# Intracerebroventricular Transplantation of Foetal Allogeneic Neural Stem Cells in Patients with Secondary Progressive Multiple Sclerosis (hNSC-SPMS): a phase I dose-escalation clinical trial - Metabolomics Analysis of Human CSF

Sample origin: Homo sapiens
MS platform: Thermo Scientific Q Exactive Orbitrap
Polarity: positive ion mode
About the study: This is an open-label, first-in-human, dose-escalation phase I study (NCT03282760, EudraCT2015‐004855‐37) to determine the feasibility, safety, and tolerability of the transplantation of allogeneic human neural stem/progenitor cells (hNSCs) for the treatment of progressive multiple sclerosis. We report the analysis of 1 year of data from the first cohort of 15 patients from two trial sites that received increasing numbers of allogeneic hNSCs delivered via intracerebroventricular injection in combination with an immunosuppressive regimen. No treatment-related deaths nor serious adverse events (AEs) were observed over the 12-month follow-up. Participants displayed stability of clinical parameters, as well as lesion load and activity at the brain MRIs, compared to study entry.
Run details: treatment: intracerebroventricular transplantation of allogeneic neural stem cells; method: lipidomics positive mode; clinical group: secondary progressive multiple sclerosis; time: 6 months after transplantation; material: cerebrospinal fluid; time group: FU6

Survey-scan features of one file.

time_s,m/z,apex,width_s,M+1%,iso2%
220,493.4085,1.7e4,35,-,-
221,381.1673,1.7e5,89,-,-
221,483.2720,7.7e4,126,-,-
221,810.7540,6.6e4,7,61,-
221,547.2249,2.1e4,86,-,-
221,284.1857,1.9e4,70,-,-
221,551.5033,1.8e4,18,-,-
221,353.2666,1.5e4,8,-,-
222,824.7698,9.3e4,7,65,-
222,902.8158,4.4e4,7,-,-
222,876.8006,3.9e4,8,-,-
222,850.7849,3.5e4,7,-,-
222,490.2285,3.1e4,96,-,-
222,776.2317,1.7e4,30,-,-
223,968.7702,4.8e4,13,69,-
223,852.8007,4.2e4,8,-,-
223,198.1489,1.5e4,34,-,-
225,559.4938,2.7e4,65,-,-
225,311.3138,2.0e4,50,-,-
225,430.2437,1.6e4,26,-,-
225,227.2005,1.6e4,9,-,-
225,475.0928,1.5e4,9,-,-
226,284.9724,1.9e5,51,-,-
226,285.2982,1.4e5,85,-,-
226,202.9694,6.6e4,50,-,-
226,382.1707,4.1e4,91,-,-
226,462.2936,3.7e4,79,-,-
226,218.9434,3.5e4,42,-,-
226,880.8316,2.9e4,10,-,-
226,136.9402,2.9e4,79,-,-
226,351.0015,2.8e4,30,-,-
226,382.9494,2.4e4,83,-,-
226,357.1400,1.8e4,27,-,-
226,447.0995,1.6e4,18,-,-
226,579.5349,1.5e4,22,-,-
227,937.8608,9.7e4,18,78,37
227,972.8987,7.7e4,16,71,40
227,170.1733,3.3e4,86,-,-
227,172.0969,1.3e4,21,-,-
227,252.1310,1.3e4,14,-,-
227,439.1880,1.3e4,9,-,-
229,230.1751,1.6e4,18,-,-
229,340.3577,1.5e4,46,-,-
229,546.4006,1.3e4,13,-,-
230,227.0833,2.6e4,70,-,-
230,498.2487,1.8e4,30,-,-
230,1131.0114,1.2e4,10,-,-
231,431.2430,1.2e5,82,-,-
231,192.1098,6.9e4,81,-,-
231,490.3164,3.5e4,93,-,-
231,661.3577,3.0e4,73,-,-
231,1116.9961,2.6e4,13,89,-
231,493.2586,2.5e4,81,-,-
231,241.1733,2.1e4,65,-,-
231,342.1782,2.0e4,69,-,-
231,300.1674,1.5e4,14,-,-
233,310.3105,7.9e4,99,-,-
233,316.3212,4.5e4,52,-,-
233,336.3261,3.1e4,103,-,-
233,200.1646,3.0e4,104,-,-
233,449.2731,2.8e4,82,-,-
233,297.2902,1.6e4,27,-,-
233,470.2542,1.5e4,9,-,-
233,1286.1880,1.5e4,10,-,-
233,256.0460,1.3e4,13,-,-
233,590.4264,1.2e4,9,-,-
233,136.7349,1.0e4,18,-,-
234,450.2489,3.0e4,77,-,-
234,195.1857,1.4e4,9,-,-
235,202.1802,2.4e4,60,-,-
235,575.1053,2.2e4,27,-,-
235,174.1490,1.9e4,33,-,-
235,414.1852,1.8e4,38,-,-
235,135.0837,1.4e4,22,-,-
236,220.1696,1.7e4,65,-,-
236,154.1227,1.3e4,14,-,-
236,171.1379,1.1e4,12,-,-
236,181.1700,1.1e4,5,-,-
238,279.2319,1.4e4,22,-,-
238,201.1599,1.2e4,5,-,-
239,734.3894,2.3e4,72,-,-
239,381.2978,1.2e4,9,-,-
240,526.2819,2.9e4,77,-,-
240,397.2310,1.2e4,12,-,-
242,142.1227,2.1e4,82,-,-
242,768.4107,1.7e4,26,-,-
243,401.1596,1.4e4,17,-,-
244,344.3524,1.9e4,39,-,-
244,528.3225,1.8e4,43,-,-
244,128.1071,1.1e4,7,-,-
246,420.2462,9.9e4,85,-,-
246,643.3461,2.9e4,85,-,-
246,523.1882,1.7e4,20,-,-
246,359.1856,1.6e4,29,-,-
246,329.1746,1.4e4,33,-,-
247,258.2703,2.1e4,52,-,-
248,412.1884,5.3e4,77,26,-
248,205.0038,4.2e4,74,-,-
248,383.2217,2.5e4,76,-,-
248,721.4136,1.8e4,61,-,-
248,144.1384,1.6e4,21,-,-
248,493.1008,1.5e4,26,-,-
248,594.1581,1.4e4,14,-,-
248,570.1893,1.2e4,7,-,-
250,378.1994,8.4e4,86,-,-
250,163.0754,1.4e4,22,-,-
251,378.2179,7.1e4,83,-,-
251,469.0926,1.8e4,9,-,-
251,136.0838,1.5e4,36,-,-
251,728.6841,1.4e4,12,-,-
251,703.4066,1.3e4,26,-,-
251,470.2534,1.3e4,14,-,-
251,671.2431,1.2e4,22,-,-
251,439.1885,1.2e4,10,-,-
252,257.2668,2.0e5,85,-,-
252,394.1797,4.8e4,86,-,-
252,201.0720,2.7e4,40,-,-
252,344.1041,1.8e4,20,-,-
252,421.2501,1.7e4,35,-,-
252,794.4464,1.5e4,35,-,-
253,448.2694,9.6e4,86,-,-
253,432.2467,2.7e4,74,-,-
255,299.1642,6.2e4,86,-,-
255,441.1756,4.0e4,43,-,-
255,413.2323,3.6e4,90,-,-
255,396.1751,1.7e4,35,-,-
256,479.1856,3.4e4,57,-,-
256,432.2372,1.6e4,12,-,-
256,131.1625,1.5e4,48,-,-
257,243.1190,4.6e4,44,-,-
257,502.2355,3.0e4,90,-,-
257,195.0541,1.4e4,9,-,-
259,479.3199,1.8e5,89,-,-
259,418.2224,1.8e5,87,-,-
259,660.3529,6.5e4,81,-,-
259,278.1276,4.4e4,49,-,-
259,170.1540,4.1e4,102,-,-
259,417.1315,3.3e4,40,-,-
259,570.4576,2.2e4,69,-,-
260,262.1500,2.4e5,51,-,-
260,220.1030,5.3e4,100,-,-
260,238.1054,4.0e4,40,-,-
260,156.1578,3.1e4,94,-,-
260,261.1485,2.7e4,90,-,-
260,248.0505,2.3e4,63,-,-
260,452.3947,2.2e4,74,-,-
260,359.1857,1.9e4,7,-,-
260,203.0626,1.7e4,30,-,-
260,179.0765,1.7e4,43,-,-
260,181.1700,1.6e4,21,-,-
260,195.1857,1.6e4,13,-,-
260,184.0569,1.4e4,10,-,-
260,218.1751,1.3e4,18,-,-
261,251.1279,8.5e4,94,-,-
261,472.1316,2.5e4,57,-,-
261,762.4569,2.1e4,69,-,-
263,437.1386,7.7e4,55,-,-
263,430.2589,3.8e4,89,-,-
263,493.1664,2.7e4,55,-,-
263,301.0448,2.1e4,26,-,-
263,454.2361,1.8e4,49,-,-
264,263.1520,3.3e4,53,-,-
264,387.1803,2.0e4,78,-,-
264,394.3462,1.8e4,64,-,-
265,264.1475,4.5e4,49,-,-
265,212.0373,3.4e4,35,-,-
265,211.1936,2.8e4,52,-,-
265,205.0671,1.9e4,13,-,-
265,219.0541,1.8e4,9,-,-
265,419.1284,1.6e4,22,-,-
265,590.4263,1.5e4,26,-,-
266,225.1962,5.7e4,108,-,-
266,436.3420,1.9e4,30,-,-
266,216.0531,1.5e4,8,-,-
268,461.2898,1.3e5,91,-,-
268,438.2757,4.6e4,76,-,-
268,257.1683,3.1e4,133,-,-
268,457.1989,2.1e4,63,-,-
268,237.0641,1.5e4,12,-,-
268,671.2434,1.5e4,10,-,-
268,379.0745,1.4e4,14,-,-
269,467.2622,1.3e5,87,-,-
269,467.2433,2.8e4,76,-,-
269,501.2331,2.5e4,49,-,-
269,245.1859,1.9e4,55,-,-
269,424.3633,1.8e4,35,-,-
269,236.0425,1.8e4,23,-,-
269,399.3469,1.8e4,13,-,-
269,359.1856,1.6e4,17,-,-
270,135.0805,1.3e5,87,-,-
270,486.2758,5.3e4,82,-,-
270,351.0014,2.3e4,26,-,-
270,379.1304,2.1e4,60,-,-
270,504.2078,2.0e4,48,-,-
270,401.1959,1.8e4,57,-,-
270,399.1655,1.8e4,22,-,-
270,240.1026,1.8e4,35,-,-
272,169.1700,2.7e5,91,-,-
272,435.1421,1.5e5,57,35,-
272,226.1802,5.1e4,95,-,-
